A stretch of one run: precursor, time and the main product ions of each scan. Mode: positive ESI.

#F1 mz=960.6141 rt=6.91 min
| Product m/z | rel_int |
| ---: | ---: |
| 104.1078 | 3 |
| 184.0739 | 13 |
| 284.2933 | 2 |
| 339.2883 | 21 |
| 340.2914 | 4 |
| 419.2538 | 2 |
| 420.2876 | 2 |
| 438.2965 | 39 |
| 439.2973 | 10 |
| 462.2991 | 8 |
| 463.2973 | 3 |
| 480.3069 | 43 |
| 481.3099 | 12 |
| 482.3591 | 54 |
| 483.3630 | 11 |
| 504.3403 | 3 |
| 522.3542 | 100 |
| 523.3566 | 34 |
| 524.2989 | 4 |
| 524.3587 | 6 |

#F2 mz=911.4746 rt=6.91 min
| Product m/z | rel_int |
| ---: | ---: |
| 187.1450 | 15 |
| 339.2846 | 30 |
| 389.3033 | 10 |
| 438.2928 | 27 |
| 480.3000 | 28 |
| 481.3069 | 11 |
| 482.3679 | 14 |
| 504.3362 | 12 |
| 505.3573 | 8 |
| 522.3526 | 41 |
| 523.3597 | 36 |
| 524.2957 | 25 |
| 524.3481 | 19 |
| 525.3002 | 16 |
| 544.3435 | 36 |
| 545.3368 | 19 |
| 589.3580 | 9 |
| 848.5245 | 8 |
| 876.5149 | 10 |
| 906.8569 | 11 |
| 909.5070 | 13 |
| 911.4755 | 100 |

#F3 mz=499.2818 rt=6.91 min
| Product m/z | rel_int |
| ---: | ---: |
| 104.1067 | 25 |
| 164.0073 | 8 |
| 184.0735 | 60 |
| 190.9596 | 10 |
| 237.1091 | 13 |
| 240.0992 | 10 |
| 266.2829 | 26 |
| 284.2947 | 11 |
| 313.2791 | 9 |
| 339.2884 | 8 |
| 433.2095 | 9 |
| 441.2318 | 10 |
| 451.2195 | 22 |
| 459.2476 | 100 |
| 460.2536 | 10 |
| 475.2128 | 38 |
| 476.2091 | 15 |
| 478.2701 | 8 |
| 478.3333 | 12 |
| 482.3609 | 12 |
| 496.3382 | 13 |
| 497.3441 | 13 |

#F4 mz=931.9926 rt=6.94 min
| Product m/z | rel_int |
| ---: | ---: |
| 112.1030 | 4 |
| 184.0771 | 4 |
| 438.2976 | 5 |
| 485.2604 | 4 |
| 522.3550 | 19 |
| 523.3524 | 3 |
| 524.2951 | 3 |
| 537.2555 | 6 |
| 544.3344 | 100 |
| 545.3389 | 35 |
| 546.2741 | 3 |
| 546.3381 | 11 |
| 547.3431 | 3 |
| 593.7884 | 3 |
| 782.0293 | 3 |
| 814.8939 | 3 |
| 815.8957 | 4 |
| 816.4141 | 3 |
| 839.7943 | 4 |
| 843.4456 | 4 |
| 889.9904 | 4 |
| 931.9871 | 11 |

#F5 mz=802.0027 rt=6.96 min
| Product m/z | rel_int |
| ---: | ---: |
| 104.1047 | 20 |
| 129.1024 | 7 |
| 136.0719 | 7 |
| 184.0720 | 13 |
| 245.0673 | 7 |
| 251.1227 | 13 |
| 426.2345 | 8 |
| 429.7180 | 8 |
| 485.2745 | 15 |
| 502.3275 | 52 |
| 503.3340 | 17 |
| 504.3382 | 36 |
| 522.3551 | 62 |
| 523.3632 | 8 |
| 524.2844 | 10 |
| 541.3208 | 7 |
| 544.3369 | 100 |
| 545.3389 | 24 |
| 567.7943 | 7 |
| 619.5474 | 8 |
| 674.9205 | 7 |
| 802.0038 | 18 |

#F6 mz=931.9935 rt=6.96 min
| Product m/z | rel_int |
| ---: | ---: |
| 86.0950 | 4 |
| 480.3358 | 8 |
| 502.3326 | 15 |
| 504.3376 | 4 |
| 518.3166 | 4 |
| 520.3156 | 5 |
| 522.3496 | 12 |
| 524.2966 | 4 |
| 524.3664 | 4 |
| 544.3358 | 100 |
| 545.3333 | 30 |
| 546.3401 | 5 |
| 593.7974 | 5 |
| 594.8030 | 6 |
| 650.3234 | 5 |
| 650.8412 | 5 |
| 666.3198 | 4 |
| 705.3013 | 6 |
| 742.4000 | 7 |
| 819.5099 | 4 |
| 842.6730 | 4 |
| 883.9094 | 4 |

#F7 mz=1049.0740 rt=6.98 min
| Product m/z | rel_int |
| ---: | ---: |
| 104.1056 | 8 |
| 480.3454 | 4 |
| 481.3472 | 2 |
| 504.3453 | 2 |
| 507.2945 | 4 |
| 522.3514 | 100 |
| 522.5455 | 2 |
| 523.3560 | 34 |
| 524.2970 | 28 |
| 524.3600 | 6 |
| 525.2967 | 4 |
| 530.3217 | 3 |
| 544.3365 | 14 |
| 545.3421 | 2 |
| 560.2668 | 4 |
| 688.3318 | 2 |
| 872.4739 | 2 |
| 996.8823 | 2 |
| 1044.7153 | 4 |
| 1045.7030 | 4 |
| 1049.0800 | 3 |

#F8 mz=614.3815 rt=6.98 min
| Product m/z | rel_int |
| ---: | ---: |
| 85.0298 | 13 |
| 104.1095 | 14 |
| 138.0541 | 89 |
| 139.0599 | 23 |
| 168.0650 | 46 |
| 181.0824 | 12 |
| 186.0753 | 19 |
| 204.0892 | 68 |
| 237.1148 | 11 |
| 256.2633 | 11 |
| 264.2675 | 100 |
| 265.2735 | 31 |
| 366.1343 | 21 |
| 423.2392 | 16 |
| 490.4959 | 13 |
| 502.5012 | 45 |
| 503.3205 | 15 |
| 520.5074 | 66 |
| 521.5136 | 11 |
| 544.3474 | 11 |
| 555.3718 | 12 |
| 612.3073 | 16 |

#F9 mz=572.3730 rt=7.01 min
| Product m/z | rel_int |
| ---: | ---: |
| 104.1063 | 15 |
| 125.0009 | 3 |
| 146.9839 | 3 |
| 184.0730 | 100 |
| 185.0775 | 4 |
| 258.1077 | 3 |
| 366.3011 | 2 |
| 389.3047 | 4 |
| 511.2758 | 2 |
| 554.3598 | 4 |
| 572.3672 | 13 |

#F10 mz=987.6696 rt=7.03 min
| Product m/z | rel_int |
| ---: | ---: |
| 184.0703 | 13 |
| 195.1054 | 4 |
| 228.1288 | 4 |
| 339.2899 | 7 |
| 340.2923 | 6 |
| 427.2542 | 5 |
| 447.2328 | 5 |
| 464.3106 | 49 |
| 465.3156 | 16 |
| 466.3307 | 9 |
| 486.2837 | 4 |
| 499.2635 | 5 |
| 507.2838 | 5 |
| 508.3680 | 9 |
| 522.3071 | 4 |
| 522.3525 | 100 |
| 523.3588 | 34 |
| 524.2906 | 14 |
| 524.3399 | 6 |
| 524.3633 | 7 |
| 544.3373 | 4 |
| 572.3726 | 6 |

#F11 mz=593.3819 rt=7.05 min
| Product m/z | rel_int |
| ---: | ---: |
| 86.0978 | 20 |
| 104.1058 | 39 |
| 147.1108 | 22 |
| 172.0696 | 27 |
| 183.1102 | 15 |
| 184.0739 | 13 |
| 200.1368 | 23 |
| 240.2266 | 19 |
| 260.1988 | 27 |
| 268.2254 | 100 |
| 269.2311 | 16 |
| 319.1410 | 18 |
| 373.2844 | 13 |
| 382.2686 | 74 |
| 383.2681 | 17 |
| 387.1959 | 13 |
| 432.2229 | 25 |
| 450.3318 | 49 |
| 467.3573 | 26 |
| 495.3480 | 23 |
| 535.2786 | 29 |
| 544.3444 | 69 |

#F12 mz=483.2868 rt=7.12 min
| Product m/z | rel_int |
| ---: | ---: |
| 98.9886 | 8 |
| 104.1083 | 32 |
| 104.1269 | 8 |
| 121.0617 | 7 |
| 132.0993 | 8 |
| 155.0103 | 11 |
| 166.0876 | 9 |
| 166.1668 | 9 |
| 171.0254 | 7 |
| 247.2009 | 9 |
| 259.9826 | 9 |
| 293.7648 | 8 |
| 313.2733 | 100 |
| 339.2845 | 48 |
| 340.2856 | 16 |
| 341.2958 | 7 |
| 345.6741 | 10 |
| 425.2347 | 8 |
| 441.2929 | 8 |
| 443.2523 | 61 |
| 481.2461 | 7 |
| 481.3431 | 17 |

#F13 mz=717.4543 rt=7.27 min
| Product m/z | rel_int |
| ---: | ---: |
| 86.0984 | 14 |
| 95.0893 | 7 |
| 120.0809 | 7 |
| 153.0996 | 7 |
| 184.0720 | 35 |
| 200.1398 | 21 |
| 205.1173 | 7 |
| 211.2062 | 14 |
| 237.1191 | 8 |
| 240.1360 | 8 |
| 268.2263 | 80 |
| 269.2253 | 15 |
| 382.2680 | 100 |
| 383.2702 | 37 |
| 450.3257 | 7 |
| 451.3359 | 8 |
| 467.3549 | 30 |
| 468.3546 | 8 |
| 482.2502 | 8 |
| 495.3508 | 23 |
| 555.2699 | 9 |
| 650.2126 | 7 |

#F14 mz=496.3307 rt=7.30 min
| Product m/z | rel_int |
| ---: | ---: |
| 85.0306 | 12 |
| 86.0943 | 14 |
| 104.1093 | 32 |
| 105.1138 | 9 |
| 123.0430 | 15 |
| 125.0008 | 31 |
| 135.1187 | 10 |
| 136.0432 | 18 |
| 164.0574 | 10 |
| 181.0280 | 21 |
| 184.0731 | 100 |
| 223.0743 | 10 |
| 237.1075 | 9 |
| 240.0936 | 10 |
| 266.1175 | 10 |
| 320.0139 | 9 |
| 335.1884 | 11 |
| 335.2292 | 9 |
| 353.3059 | 28 |
| 354.3059 | 13 |
| 355.2776 | 11 |
| 494.3547 | 24 |

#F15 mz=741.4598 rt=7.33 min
| Product m/z | rel_int |
| ---: | ---: |
| 85.0114 | 5 |
| 86.0962 | 5 |
| 120.0813 | 60 |
| 121.0817 | 7 |
| 145.0392 | 5 |
| 184.0740 | 5 |
| 207.1111 | 13 |
| 233.1625 | 8 |
| 235.1074 | 12 |
| 239.1135 | 6 |
| 279.1699 | 100 |
| 280.1736 | 15 |
| 292.1076 | 6 |
| 303.0778 | 6 |
| 320.1070 | 41 |
| 321.1054 | 16 |
| 338.1179 | 20 |
| 434.1765 | 7 |
| 463.2963 | 5 |
| 469.2144 | 16 |
| 470.2138 | 10 |
| 592.3559 | 10 |

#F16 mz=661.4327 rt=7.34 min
| Product m/z | rel_int |
| ---: | ---: |
| 86.0976 | 12 |
| 87.0557 | 20 |
| 121.0600 | 13 |
| 172.0701 | 34 |
| 183.1138 | 15 |
| 184.0658 | 11 |
| 200.1385 | 37 |
| 211.2024 | 19 |
| 228.1390 | 15 |
| 240.1344 | 28 |
| 240.2314 | 12 |
| 268.2251 | 100 |
| 284.1900 | 10 |
| 382.2645 | 37 |
| 383.2726 | 13 |
| 439.1960 | 10 |
| 450.3245 | 11 |
| 472.1550 | 10 |
| 495.2599 | 21 |
| 551.3433 | 12 |
| 561.3928 | 17 |
| 579.1428 | 10 |

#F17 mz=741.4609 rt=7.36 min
| Product m/z | rel_int |
| ---: | ---: |
| 120.0810 | 82 |
| 121.0876 | 11 |
| 149.1291 | 8 |
| 173.0377 | 5 |
| 203.1723 | 6 |
| 233.1604 | 9 |
| 235.1104 | 12 |
| 279.1706 | 100 |
| 280.1721 | 25 |
| 303.0799 | 17 |
| 310.1205 | 8 |
| 320.1041 | 47 |
| 321.1053 | 9 |
| 338.1149 | 21 |
| 366.1935 | 7 |
| 434.1794 | 6 |
| 451.2041 | 7 |
| 452.1848 | 6 |
| 469.2113 | 22 |
| 470.2064 | 8 |
| 592.3510 | 6 |
| 741.4614 | 16 |

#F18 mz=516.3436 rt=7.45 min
| Product m/z | rel_int |
| ---: | ---: |
| 79.0534 | 9 |
| 84.0824 | 10 |
| 92.0664 | 9 |
| 107.0880 | 11 |
| 119.0828 | 9 |
| 123.0884 | 12 |
| 125.1030 | 11 |
| 135.1194 | 9 |
| 137.1159 | 8 |
| 155.0132 | 13 |
| 177.1642 | 12 |
| 177.2001 | 9 |
| 198.0579 | 11 |
| 232.2056 | 16 |
| 344.3283 | 100 |
| 345.3336 | 34 |
| 362.3362 | 45 |
| 363.3474 | 12 |
| 408.2489 | 8 |
| 442.3179 | 11 |
| 472.1530 | 8 |
| 516.3440 | 16 |

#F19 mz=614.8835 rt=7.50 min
| Product m/z | rel_int |
| ---: | ---: |
| 138.0555 | 92 |
| 155.0866 | 10 |
| 168.0650 | 69 |
| 169.0668 | 10 |
| 186.0760 | 36 |
| 204.0854 | 65 |
| 215.1430 | 26 |
| 233.1482 | 40 |
| 264.2667 | 100 |
| 265.2710 | 28 |
| 328.2248 | 17 |
| 366.1361 | 26 |
| 381.3071 | 20 |
| 382.3150 | 10 |
| 482.3549 | 15 |
| 490.4885 | 10 |
| 502.4975 | 20 |
| 504.5161 | 19 |
| 520.5116 | 90 |
| 521.5134 | 37 |
| 522.5143 | 19 |
| 595.4370 | 16 |

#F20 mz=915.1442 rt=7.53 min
| Product m/z | rel_int |
| ---: | ---: |
| 168.0638 | 12 |
| 201.1227 | 13 |
| 312.2288 | 11 |
| 339.2821 | 9 |
| 355.1971 | 11 |
| 408.2997 | 18 |
| 447.2913 | 10 |
| 516.2740 | 9 |
| 523.2910 | 12 |
| 543.8103 | 11 |
| 683.3268 | 9 |
| 689.3878 | 14 |
| 693.6666 | 12 |
| 694.3674 | 11 |
| 727.1679 | 10 |
| 790.4167 | 10 |
| 799.8986 | 11 |
| 821.1322 | 10 |
| 879.8428 | 11 |
| 881.4733 | 9 |
| 912.6860 | 10 |
| 915.1376 | 100 |

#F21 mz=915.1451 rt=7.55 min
| Product m/z | rel_int |
| ---: | ---: |
| 227.1223 | 8 |
| 381.1890 | 6 |
| 390.1955 | 6 |
| 443.1988 | 6 |
| 467.1802 | 8 |
| 550.3962 | 10 |
| 564.3403 | 6 |
| 572.3676 | 17 |
| 574.3983 | 7 |
| 575.3781 | 6 |
| 588.4547 | 7 |
| 590.3576 | 7 |
| 741.1971 | 7 |
| 764.9422 | 7 |
| 777.4344 | 7 |
| 788.3777 | 11 |
| 810.4227 | 7 |
| 817.2892 | 6 |
| 912.4944 | 9 |
| 912.5610 | 12 |
| 913.4771 | 9 |
| 915.1379 | 100 |

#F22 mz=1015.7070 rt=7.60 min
| Product m/z | rel_int |
| ---: | ---: |
| 104.1082 | 5 |
| 184.0726 | 8 |
| 294.3088 | 5 |
| 344.1243 | 7 |
| 367.3196 | 6 |
| 466.3289 | 23 |
| 467.3261 | 12 |
| 488.3109 | 8 |
| 510.2845 | 7 |
| 510.3998 | 6 |
| 511.3852 | 6 |
| 532.3675 | 11 |
| 548.2841 | 10 |
| 549.2931 | 7 |
| 550.3826 | 100 |
| 551.3951 | 31 |
| 552.3900 | 10 |
| 674.1216 | 6 |
| 697.5153 | 11 |
| 698.5262 | 7 |
| 915.1680 | 6 |
| 947.5015 | 6 |

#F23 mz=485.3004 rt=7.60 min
| Product m/z | rel_int |
| ---: | ---: |
| 120.9711 | 5 |
| 136.1169 | 4 |
| 138.0584 | 5 |
| 156.0995 | 4 |
| 163.0756 | 4 |
| 171.1006 | 5 |
| 176.9921 | 13 |
| 197.0768 | 4 |
| 213.0657 | 4 |
| 229.1194 | 4 |
| 230.1689 | 4 |
| 253.0720 | 4 |
| 263.2000 | 4 |
| 273.0349 | 4 |
| 279.1893 | 5 |
| 299.0913 | 4 |
| 325.1604 | 4 |
| 365.2878 | 4 |
| 427.2508 | 5 |
| 431.0696 | 5 |
| 445.2661 | 100 |
| 468.2081 | 5 |

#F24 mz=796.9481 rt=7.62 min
| Product m/z | rel_int |
| ---: | ---: |
| 138.0546 | 16 |
| 148.1251 | 10 |
| 168.0729 | 11 |
| 169.0529 | 10 |
| 204.0865 | 35 |
| 366.1366 | 100 |
| 367.1409 | 42 |
| 371.1665 | 13 |
| 381.1656 | 9 |
| 443.0673 | 10 |
| 466.3310 | 15 |
| 470.2905 | 9 |
| 520.5098 | 19 |
| 521.5074 | 14 |
| 608.5391 | 10 |
| 633.3319 | 10 |
| 680.4614 | 10 |
| 682.5629 | 13 |
| 731.2658 | 16 |
| 753.2954 | 10 |
| 781.9099 | 12 |
| 795.4240 | 9 |

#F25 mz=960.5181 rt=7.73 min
| Product m/z | rel_int |
| ---: | ---: |
| 120.0832 | 13 |
| 237.1213 | 100 |
| 238.1250 | 19 |
| 492.3399 | 9 |
| 546.2642 | 8 |
| 558.3827 | 14 |
| 594.2542 | 12 |
| 685.8412 | 8 |
| 693.3319 | 8 |
| 732.3839 | 7 |
| 782.3888 | 17 |
| 872.1787 | 7 |
| 881.4720 | 8 |
| 889.9859 | 19 |
| 890.4879 | 15 |
| 930.5104 | 12 |
| 930.8331 | 13 |
| 931.1674 | 10 |
| 956.0358 | 11 |
| 956.5389 | 10 |
| 957.9864 | 9 |
| 960.5239 | 30 |

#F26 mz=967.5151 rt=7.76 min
| Product m/z | rel_int |
| ---: | ---: |
| 120.0814 | 13 |
| 237.1201 | 100 |
| 384.1860 | 11 |
| 577.2351 | 11 |
| 683.3082 | 15 |
| 686.8438 | 11 |
| 704.3020 | 22 |
| 705.2931 | 13 |
| 706.3063 | 9 |
| 742.3935 | 9 |
| 792.4229 | 10 |
| 804.3672 | 14 |
| 805.3600 | 8 |
| 890.0181 | 15 |
| 890.5059 | 12 |
| 930.1549 | 9 |
| 938.5043 | 9 |
| 955.5506 | 10 |
| 956.0359 | 9 |
| 956.5376 | 13 |
| 960.1857 | 15 |
| 967.5176 | 25 |

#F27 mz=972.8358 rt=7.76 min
| Product m/z | rel_int |
| ---: | ---: |
| 237.1192 | 14 |
| 247.0803 | 11 |
| 375.1308 | 12 |
| 387.2088 | 12 |
| 441.2141 | 10 |
| 504.1682 | 27 |
| 536.4058 | 17 |
| 537.4025 | 14 |
| 556.3737 | 10 |
| 558.3855 | 17 |
| 559.3886 | 12 |
| 577.2450 | 11 |
| 687.2823 | 17 |
| 698.5328 | 11 |
| 704.2908 | 15 |
| 706.2963 | 10 |
| 743.3939 | 12 |
| 967.5099 | 10 |
| 968.1940 | 17 |
| 968.8475 | 11 |
| 970.5269 | 9 |
| 972.8390 | 100 |

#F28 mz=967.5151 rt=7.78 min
| Product m/z | rel_int |
| ---: | ---: |
| 237.1226 | 100 |
| 319.1349 | 15 |
| 577.2389 | 21 |
| 683.3092 | 15 |
| 687.2876 | 17 |
| 704.2867 | 25 |
| 705.2913 | 19 |
| 706.2910 | 14 |
| 742.3843 | 13 |
| 782.3746 | 14 |
| 791.9160 | 19 |
| 804.3657 | 19 |
| 834.4454 | 12 |
| 889.9797 | 11 |
| 890.4734 | 15 |
| 890.9879 | 13 |
| 910.4929 | 13 |
| 955.5280 | 15 |
| 956.0131 | 11 |
| 956.0484 | 12 |
| 960.1790 | 16 |
| 967.5120 | 40 |

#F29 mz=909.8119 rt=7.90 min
| Product m/z | rel_int |
| ---: | ---: |
| 159.0990 | 5 |
| 182.1303 | 5 |
| 238.2209 | 5 |
| 340.0523 | 5 |
| 405.2387 | 5 |
| 446.1194 | 5 |
| 457.2264 | 5 |
| 517.0009 | 5 |
| 519.3637 | 6 |
| 523.4286 | 5 |
| 559.3990 | 5 |
| 562.3135 | 5 |
| 628.5517 | 5 |
| 696.7904 | 6 |
| 701.3818 | 5 |
| 707.3397 | 5 |
| 807.0889 | 6 |
| 842.4945 | 5 |
| 849.5555 | 5 |
| 853.0091 | 6 |
| 884.1180 | 5 |
| 909.8107 | 100 |

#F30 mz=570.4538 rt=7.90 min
| Product m/z | rel_int |
| ---: | ---: |
| 119.0865 | 5 |
| 133.0837 | 6 |
| 138.0648 | 4 |
| 149.0597 | 5 |
| 163.1120 | 14 |
| 181.0988 | 67 |
| 182.0833 | 5 |
| 219.1736 | 26 |
| 220.1748 | 5 |
| 237.1579 | 100 |
| 238.1663 | 28 |
| 293.2261 | 15 |
| 294.2221 | 8 |
| 329.1487 | 42 |
| 330.1491 | 4 |
| 371.2214 | 5 |
| 385.2129 | 43 |
| 386.2186 | 7 |
| 387.2212 | 5 |
| 441.2732 | 20 |
| 442.2732 | 7 |
| 513.3215 | 4 |

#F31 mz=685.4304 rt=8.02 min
| Product m/z | rel_int |
| ---: | ---: |
| 99.0468 | 11 |
| 125.0459 | 9 |
| 133.1059 | 9 |
| 184.0727 | 24 |
| 186.0732 | 12 |
| 199.1754 | 8 |
| 202.0156 | 9 |
| 214.0531 | 11 |
| 231.1253 | 9 |
| 245.1364 | 8 |
| 281.1451 | 12 |
| 295.1126 | 10 |
| 296.0111 | 9 |
| 307.1118 | 10 |
| 370.1347 | 10 |
| 380.2218 | 9 |
| 397.2236 | 9 |
| 401.2642 | 11 |
| 497.3773 | 8 |
| 539.7681 | 10 |
| 609.3885 | 10 |
| 685.4376 | 100 |

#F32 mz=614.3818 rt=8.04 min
| Product m/z | rel_int |
| ---: | ---: |
| 138.0540 | 100 |
| 140.0634 | 12 |
| 168.0643 | 46 |
| 186.0763 | 18 |
| 187.0767 | 10 |
| 204.0861 | 80 |
| 204.2288 | 10 |
| 253.1065 | 13 |
| 264.2689 | 74 |
| 265.2686 | 10 |
| 282.2758 | 11 |
| 335.2901 | 10 |
| 341.1520 | 23 |
| 366.1378 | 48 |
| 437.2009 | 11 |
| 490.4933 | 11 |
| 502.5006 | 28 |
| 503.5019 | 11 |
| 504.5103 | 13 |
| 520.5096 | 65 |
| 521.5120 | 12 |
| 612.3444 | 11 |

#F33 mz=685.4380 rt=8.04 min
| Product m/z | rel_int |
| ---: | ---: |
| 110.0701 | 9 |
| 130.0650 | 8 |
| 181.0856 | 8 |
| 184.0704 | 11 |
| 191.0686 | 9 |
| 193.0827 | 13 |
| 209.0742 | 12 |
| 210.0821 | 10 |
| 253.1561 | 9 |
| 264.2663 | 16 |
| 298.1621 | 9 |
| 306.1540 | 8 |
| 322.1631 | 9 |
| 323.1977 | 8 |
| 367.2431 | 9 |
| 377.2655 | 13 |
| 378.2674 | 8 |
| 396.1800 | 10 |
| 487.2067 | 11 |
| 498.2582 | 8 |
| 499.3863 | 8 |
| 685.4308 | 100 |

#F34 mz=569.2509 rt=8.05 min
| Product m/z | rel_int |
| ---: | ---: |
| 99.0415 | 7 |
| 104.1044 | 9 |
| 107.0835 | 6 |
| 120.0934 | 6 |
| 129.0491 | 7 |
| 129.0993 | 8 |
| 133.0670 | 8 |
| 175.0663 | 7 |
| 183.0444 | 6 |
| 184.0727 | 14 |
| 203.0276 | 7 |
| 213.0635 | 7 |
| 263.1013 | 7 |
| 263.1257 | 7 |
| 263.1946 | 6 |
| 296.6939 | 8 |
| 312.1118 | 8 |
| 353.1144 | 8 |
| 458.2386 | 7 |
| 466.2533 | 7 |
| 478.7535 | 6 |
| 569.2527 | 100 |

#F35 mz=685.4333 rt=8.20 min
| Product m/z | rel_int |
| ---: | ---: |
| 121.0727 | 1 |
| 138.0549 | 1 |
| 181.0865 | 1 |
| 184.0718 | 2 |
| 189.0870 | 1 |
| 195.0654 | 1 |
| 209.0747 | 1 |
| 237.1268 | 1 |
| 253.1312 | 1 |
| 281.1346 | 2 |
| 305.1854 | 1 |
| 309.1412 | 1 |
| 327.1295 | 1 |
| 495.2644 | 1 |
| 496.2693 | 1 |
| 497.2774 | 1 |
| 516.2010 | 1 |
| 552.3348 | 3 |
| 553.3235 | 3 |
| 609.4064 | 1 |
| 665.4659 | 3 |
| 685.4358 | 100 |

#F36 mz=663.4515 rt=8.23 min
| Product m/z | rel_int |
| ---: | ---: |
| 109.0897 | 7 |
| 184.0754 | 39 |
| 191.1077 | 7 |
| 207.1093 | 8 |
| 281.0508 | 8 |
| 281.0957 | 7 |
| 295.1194 | 8 |
| 301.1263 | 7 |
| 309.1305 | 10 |
| 338.0803 | 7 |
| 435.2009 | 9 |
| 439.2012 | 36 |
| 446.9050 | 10 |
| 495.2646 | 91 |
| 496.2708 | 41 |
| 497.2801 | 10 |
| 551.3278 | 100 |
| 552.3368 | 16 |
| 553.3373 | 7 |
| 607.4063 | 16 |
| 608.3900 | 15 |
| 663.4546 | 24 |

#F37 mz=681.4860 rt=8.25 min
| Product m/z | rel_int |
| ---: | ---: |
| 147.1167 | 6 |
| 181.0805 | 7 |
| 184.0729 | 19 |
| 185.0715 | 6 |
| 217.2011 | 11 |
| 245.0414 | 6 |
| 369.1832 | 6 |
| 383.1612 | 10 |
| 439.1994 | 12 |
| 495.2650 | 72 |
| 495.3914 | 6 |
| 496.2676 | 17 |
| 498.2649 | 8 |
| 551.3259 | 100 |
| 552.3317 | 14 |
| 553.3276 | 8 |
| 607.3919 | 79 |
| 608.3923 | 28 |
| 609.4131 | 7 |
| 663.4584 | 44 |
| 664.4518 | 11 |
| 678.4913 | 5 |

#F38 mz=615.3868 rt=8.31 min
| Product m/z | rel_int |
| ---: | ---: |
| 91.0413 | 12 |
| 126.0557 | 14 |
| 138.0536 | 100 |
| 144.0670 | 14 |
| 168.0641 | 32 |
| 169.0703 | 19 |
| 186.0760 | 47 |
| 204.0845 | 74 |
| 205.0913 | 14 |
| 264.2678 | 43 |
| 265.2704 | 17 |
| 366.1392 | 16 |
| 490.5156 | 12 |
| 502.4915 | 15 |
| 504.5055 | 13 |
| 520.5123 | 32 |
| 521.5012 | 12 |
| 522.5270 | 28 |
| 523.5224 | 28 |
| 540.5370 | 39 |
| 541.5385 | 22 |
| 542.5325 | 12 |

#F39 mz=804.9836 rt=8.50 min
| Product m/z | rel_int |
| ---: | ---: |
| 120.0787 | 42 |
| 140.0672 | 15 |
| 184.0724 | 53 |
| 223.1078 | 100 |
| 224.1012 | 14 |
| 268.2263 | 21 |
| 327.1417 | 14 |
| 382.2692 | 31 |
| 383.2811 | 12 |
| 465.3984 | 8 |
| 467.3598 | 19 |
| 495.3531 | 35 |
| 496.3601 | 15 |
| 521.3065 | 13 |
| 603.5352 | 11 |
| 619.5229 | 24 |
| 620.5272 | 10 |
| 637.8838 | 10 |
| 642.4267 | 12 |
| 668.3728 | 14 |
| 693.9346 | 9 |
| 767.4811 | 10 |

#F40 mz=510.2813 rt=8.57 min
| Product m/z | rel_int |
| ---: | ---: |
| 115.0770 | 3 |
| 139.1113 | 2 |
| 163.0702 | 2 |
| 174.1008 | 3 |
| 221.1479 | 3 |
| 239.1347 | 3 |
| 267.1328 | 2 |
| 281.1323 | 2 |
| 289.2545 | 2 |
| 322.1041 | 3 |
| 323.1634 | 4 |
| 323.2596 | 3 |
| 327.1668 | 2 |
| 349.1205 | 3 |
| 378.2341 | 3 |
| 393.1903 | 3 |
| 410.3853 | 3 |
| 453.2162 | 31 |
| 454.2153 | 9 |
| 455.2172 | 4 |
| 508.3911 | 3 |
| 510.2812 | 100 |

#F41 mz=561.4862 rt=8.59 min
| Product m/z | rel_int |
| ---: | ---: |
| 86.0960 | 6 |
| 95.0856 | 3 |
| 99.0801 | 2 |
| 104.1075 | 79 |
| 109.1014 | 2 |
| 123.1178 | 3 |
| 125.0002 | 20 |
| 133.1062 | 3 |
| 135.1173 | 4 |
| 145.1002 | 2 |
| 147.1247 | 3 |
| 161.1316 | 2 |
| 181.0269 | 4 |
| 184.0730 | 100 |
| 240.0998 | 10 |
| 245.2267 | 4 |
| 263.2389 | 2 |
| 321.2772 | 2 |
| 559.3933 | 4 |
| 561.4839 | 4 |

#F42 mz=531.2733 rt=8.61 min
| Product m/z | rel_int |
| ---: | ---: |
| 77.0372 | 4 |
| 99.0450 | 4 |
| 111.0467 | 4 |
| 117.0767 | 4 |
| 119.0856 | 100 |
| 120.0914 | 7 |
| 123.0814 | 4 |
| 129.0563 | 4 |
| 133.0651 | 23 |
| 135.0809 | 13 |
| 156.1357 | 4 |
| 171.1164 | 4 |
| 181.0988 | 5 |
| 197.0741 | 4 |
| 203.0381 | 4 |
| 212.1230 | 4 |
| 213.1105 | 4 |
| 221.1200 | 4 |
| 253.1796 | 4 |
| 262.2629 | 4 |
| 263.1325 | 6 |
| 389.3511 | 4 |

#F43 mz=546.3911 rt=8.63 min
| Product m/z | rel_int |
| ---: | ---: |
| 107.0847 | 5 |
| 119.0859 | 100 |
| 120.0891 | 10 |
| 133.0649 | 9 |
| 135.0795 | 5 |
| 155.0077 | 5 |
| 211.0900 | 4 |
| 263.0440 | 7 |
| 263.1263 | 17 |
| 319.1112 | 9 |
| 374.3781 | 71 |
| 375.1705 | 34 |
| 375.3798 | 27 |
| 376.3881 | 4 |
| 392.3861 | 30 |
| 393.3894 | 17 |
| 394.3935 | 5 |
| 431.2325 | 4 |
| 472.3536 | 13 |
| 473.3582 | 5 |
| 528.3717 | 3 |
| 546.3942 | 18 |

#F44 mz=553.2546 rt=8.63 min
| Product m/z | rel_int |
| ---: | ---: |
| 103.0529 | 4 |
| 111.1234 | 4 |
| 120.0867 | 4 |
| 131.0681 | 3 |
| 133.0676 | 5 |
| 165.0915 | 5 |
| 195.0930 | 3 |
| 209.0812 | 3 |
| 233.1175 | 3 |
| 253.1436 | 3 |
| 283.2622 | 5 |
| 284.2705 | 3 |
| 297.1259 | 3 |
| 340.3167 | 3 |
| 349.1612 | 3 |
| 353.1888 | 4 |
| 379.4109 | 4 |
| 419.1947 | 5 |
| 420.1866 | 4 |
| 509.2906 | 3 |
| 550.6136 | 3 |
| 553.2567 | 100 |

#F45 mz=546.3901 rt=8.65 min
| Product m/z | rel_int |
| ---: | ---: |
| 81.0715 | 6 |
| 95.0871 | 5 |
| 98.9850 | 7 |
| 119.0847 | 39 |
| 142.0256 | 5 |
| 155.0118 | 8 |
| 173.0783 | 7 |
| 263.0504 | 8 |
| 263.1214 | 7 |
| 278.2776 | 5 |
| 319.1076 | 22 |
| 374.3763 | 100 |
| 375.1702 | 29 |
| 375.3798 | 23 |
| 376.1757 | 7 |
| 376.3792 | 10 |
| 392.3880 | 49 |
| 393.3965 | 5 |
| 431.2374 | 12 |
| 472.3585 | 5 |
| 528.3865 | 10 |
| 546.3891 | 12 |

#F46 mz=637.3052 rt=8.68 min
| Product m/z | rel_int |
| ---: | ---: |
| 140.0718 | 5 |
| 147.0100 | 4 |
| 147.1155 | 15 |
| 165.0919 | 7 |
| 201.1330 | 5 |
| 205.1223 | 5 |
| 239.0440 | 11 |
| 264.2703 | 6 |
| 295.1100 | 5 |
| 323.1461 | 4 |
| 325.1274 | 6 |
| 325.1517 | 5 |
| 337.0220 | 43 |
| 338.0211 | 8 |
| 393.0828 | 44 |
| 394.0900 | 7 |
| 469.1228 | 15 |
| 525.1779 | 32 |
| 526.1779 | 20 |
| 581.2439 | 100 |
| 582.2448 | 32 |
| 637.3049 | 22 |

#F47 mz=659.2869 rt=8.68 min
| Product m/z | rel_int |
| ---: | ---: |
| 123.1180 | 7 |
| 154.1267 | 9 |
| 170.0907 | 8 |
| 173.0597 | 7 |
| 175.1528 | 7 |
| 184.0720 | 10 |
| 191.1044 | 6 |
| 197.0774 | 9 |
| 235.0484 | 6 |
| 267.1184 | 7 |
| 439.1995 | 19 |
| 441.2090 | 8 |
| 472.2386 | 6 |
| 495.2643 | 36 |
| 531.2514 | 7 |
| 546.4102 | 6 |
| 551.3265 | 61 |
| 583.2393 | 8 |
| 607.3875 | 24 |
| 639.3203 | 10 |
| 656.5987 | 7 |
| 659.2868 | 100 |

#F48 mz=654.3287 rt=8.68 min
| Product m/z | rel_int |
| ---: | ---: |
| 83.0321 | 8 |
| 123.0444 | 8 |
| 130.0493 | 6 |
| 191.0609 | 6 |
| 198.0569 | 7 |
| 204.0830 | 6 |
| 249.2218 | 6 |
| 263.1300 | 6 |
| 323.2238 | 6 |
| 393.0810 | 34 |
| 432.3970 | 6 |
| 459.3278 | 6 |
| 469.1139 | 7 |
| 525.1797 | 45 |
| 526.1927 | 8 |
| 581.2388 | 100 |
| 581.3278 | 6 |
| 582.2505 | 23 |
| 583.2432 | 11 |
| 637.3083 | 73 |
| 638.3157 | 19 |
| 652.3649 | 6 |

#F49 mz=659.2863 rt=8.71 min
| Product m/z | rel_int |
| ---: | ---: |
| 184.0716 | 31 |
| 205.0492 | 7 |
| 212.1434 | 9 |
| 239.1154 | 7 |
| 255.1108 | 7 |
| 309.1678 | 8 |
| 323.1435 | 8 |
| 330.1883 | 8 |
| 331.1748 | 8 |
| 337.2755 | 10 |
| 341.1705 | 7 |
| 343.1741 | 9 |
| 389.3534 | 7 |
| 408.9922 | 7 |
| 439.2029 | 37 |
| 495.1789 | 8 |
| 495.2677 | 100 |
| 496.2634 | 9 |
| 551.3298 | 57 |
| 607.3850 | 41 |
| 657.2978 | 8 |
| 659.2845 | 39 |

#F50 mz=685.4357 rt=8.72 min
| Product m/z | rel_int |
| ---: | ---: |
| 97.0612 | 1 |
| 167.0657 | 1 |
| 184.0733 | 8 |
| 225.1148 | 1 |
| 235.0986 | 1 |
| 253.1059 | 1 |
| 255.1286 | 1 |
| 309.1227 | 1 |
| 323.1435 | 1 |
| 341.1747 | 1 |
| 375.2647 | 1 |
| 381.1764 | 1 |
| 495.2576 | 1 |
| 496.2661 | 4 |
| 497.2769 | 3 |
| 498.2776 | 1 |
| 552.3354 | 3 |
| 553.3311 | 3 |
| 608.3886 | 2 |
| 609.3914 | 2 |
| 665.4737 | 2 |
| 685.4349 | 100 |

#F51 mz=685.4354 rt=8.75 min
| Product m/z | rel_int |
| ---: | ---: |
| 89.0644 | 1 |
| 111.0429 | 1 |
| 145.0249 | 1 |
| 184.0728 | 6 |
| 193.0835 | 1 |
| 283.1505 | 1 |
| 309.1666 | 1 |
| 325.1570 | 1 |
| 441.2531 | 1 |
| 495.2594 | 1 |
| 496.2659 | 3 |
| 497.2702 | 2 |
| 551.3178 | 1 |
| 552.3304 | 2 |
| 553.3217 | 2 |
| 554.3337 | 1 |
| 582.3488 | 1 |
| 608.3961 | 1 |
| 609.3952 | 3 |
| 664.4542 | 1 |
| 665.4548 | 1 |
| 685.4348 | 100 |

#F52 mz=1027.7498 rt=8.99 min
| Product m/z | rel_int |
| ---: | ---: |
| 363.1777 | 5 |
| 363.2878 | 4 |
| 365.3015 | 8 |
| 367.1735 | 4 |
| 685.4341 | 100 |
| 686.4401 | 42 |
| 687.4437 | 12 |
| 688.4464 | 3 |

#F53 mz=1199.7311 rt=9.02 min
| Product m/z | rel_int |
| ---: | ---: |
| 168.0637 | 12 |
| 204.0822 | 5 |
| 351.1787 | 5 |
| 366.1398 | 100 |
| 366.1976 | 4 |
| 367.1381 | 17 |
| 492.4832 | 7 |
| 493.4814 | 7 |
| 510.4865 | 5 |
| 535.2583 | 3 |
| 536.2694 | 3 |
| 536.3745 | 4 |
| 538.3356 | 4 |
| 539.2516 | 3 |
| 539.2930 | 6 |
| 540.5304 | 8 |
| 541.5378 | 3 |
| 672.5449 | 4 |
| 690.2446 | 4 |
| 697.4852 | 4 |
| 816.5762 | 4 |
| 1182.7231 | 4 |

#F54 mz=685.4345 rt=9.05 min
| Product m/z | rel_int |
| ---: | ---: |
| 124.9996 | 1 |
| 137.0573 | 1 |
| 184.0731 | 17 |
| 327.2231 | 1 |
| 495.2616 | 1 |
| 496.2701 | 2 |
| 552.3280 | 2 |
| 553.3334 | 1 |
| 608.3947 | 1 |
| 665.4550 | 1 |
| 685.4340 | 100 |

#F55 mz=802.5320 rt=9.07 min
| Product m/z | rel_int |
| ---: | ---: |
| 95.0873 | 4 |
| 140.0667 | 13 |
| 140.0880 | 4 |
| 146.9816 | 27 |
| 184.0732 | 100 |
| 185.0739 | 8 |
| 253.1022 | 4 |
| 341.3080 | 4 |
| 459.3408 | 3 |
| 597.4888 | 7 |
| 598.4880 | 5 |
| 619.4668 | 27 |
| 620.4702 | 9 |
| 620.5231 | 9 |
| 621.4687 | 4 |
| 743.4566 | 13 |
| 744.4655 | 11 |
| 745.4730 | 4 |
| 784.5797 | 7 |
| 785.5938 | 4 |
| 800.5793 | 4 |
| 802.5351 | 22 |

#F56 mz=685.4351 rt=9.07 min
| Product m/z | rel_int |
| ---: | ---: |
| 184.0730 | 19 |
| 496.2715 | 1 |
| 497.2685 | 1 |
| 552.3370 | 1 |
| 553.3324 | 1 |
| 608.4017 | 1 |
| 609.3995 | 1 |
| 664.4540 | 1 |
| 665.4677 | 1 |
| 685.4341 | 100 |

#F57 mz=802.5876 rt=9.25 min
| Product m/z | rel_int |
| ---: | ---: |
| 138.0629 | 8 |
| 145.9972 | 8 |
| 184.0728 | 100 |
| 185.0776 | 5 |
| 231.2128 | 5 |
| 233.2335 | 5 |
| 256.1211 | 8 |
| 281.1253 | 7 |
| 342.3009 | 5 |
| 381.1950 | 5 |
| 391.2512 | 5 |
| 425.2869 | 5 |
| 440.1900 | 6 |
| 443.2224 | 7 |
| 524.3594 | 5 |
| 605.5639 | 6 |
| 617.5047 | 8 |
| 618.5169 | 6 |
| 619.4756 | 5 |
| 619.5233 | 15 |
| 784.5825 | 18 |
| 785.5876 | 7 |

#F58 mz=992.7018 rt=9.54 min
| Product m/z | rel_int |
| ---: | ---: |
| 138.1317 | 6 |
| 157.0840 | 6 |
| 165.0928 | 6 |
| 184.0759 | 7 |
| 195.1329 | 8 |
| 265.2851 | 7 |
| 285.1560 | 7 |
| 321.2317 | 6 |
| 323.1754 | 7 |
| 329.1505 | 6 |
| 330.1476 | 6 |
| 330.1718 | 6 |
| 455.1839 | 6 |
| 470.3619 | 6 |
| 509.2358 | 6 |
| 601.2646 | 7 |
| 631.3141 | 7 |
| 646.6076 | 14 |
| 647.6170 | 7 |
| 664.6227 | 15 |
| 989.7271 | 12 |
| 992.6998 | 100 |

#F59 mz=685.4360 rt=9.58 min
| Product m/z | rel_int |
| ---: | ---: |
| 123.0438 | 9 |
| 125.0929 | 3 |
| 167.0713 | 5 |
| 184.0722 | 40 |
| 194.1204 | 3 |
| 199.1039 | 3 |
| 202.0085 | 3 |
| 209.1153 | 3 |
| 253.1087 | 5 |
| 279.1575 | 3 |
| 337.1591 | 5 |
| 339.1974 | 4 |
| 367.1398 | 3 |
| 385.1847 | 4 |
| 420.2087 | 3 |
| 440.2112 | 4 |
| 494.5051 | 3 |
| 497.2904 | 3 |
| 547.4669 | 3 |
| 608.3907 | 4 |
| 665.4438 | 3 |
| 685.4360 | 100 |

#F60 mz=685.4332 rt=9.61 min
| Product m/z | rel_int |
| ---: | ---: |
| 95.0839 | 3 |
| 109.0977 | 4 |
| 124.9945 | 4 |
| 125.0198 | 3 |
| 125.1032 | 5 |
| 163.0739 | 6 |
| 179.0658 | 3 |
| 184.0734 | 36 |
| 193.0807 | 3 |
| 195.0991 | 3 |
| 207.1326 | 3 |
| 235.0183 | 4 |
| 253.1396 | 5 |
| 267.1174 | 6 |
| 310.8913 | 3 |
| 315.2942 | 4 |
| 341.1496 | 4 |
| 351.1438 | 4 |
| 383.1821 | 5 |
| 388.2219 | 4 |
| 609.3907 | 5 |
| 685.4329 | 100 |

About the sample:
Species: Homo sapiens
MS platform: maXis
This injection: method: Bruker maXis Impact II, C18 reversed-phase LC-MS/MS; clinical group: cystic fibrosis; extract: ethyl acetate and methanol; material: sputum
Data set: Longitudinal CF Sputum Samples
MassIVE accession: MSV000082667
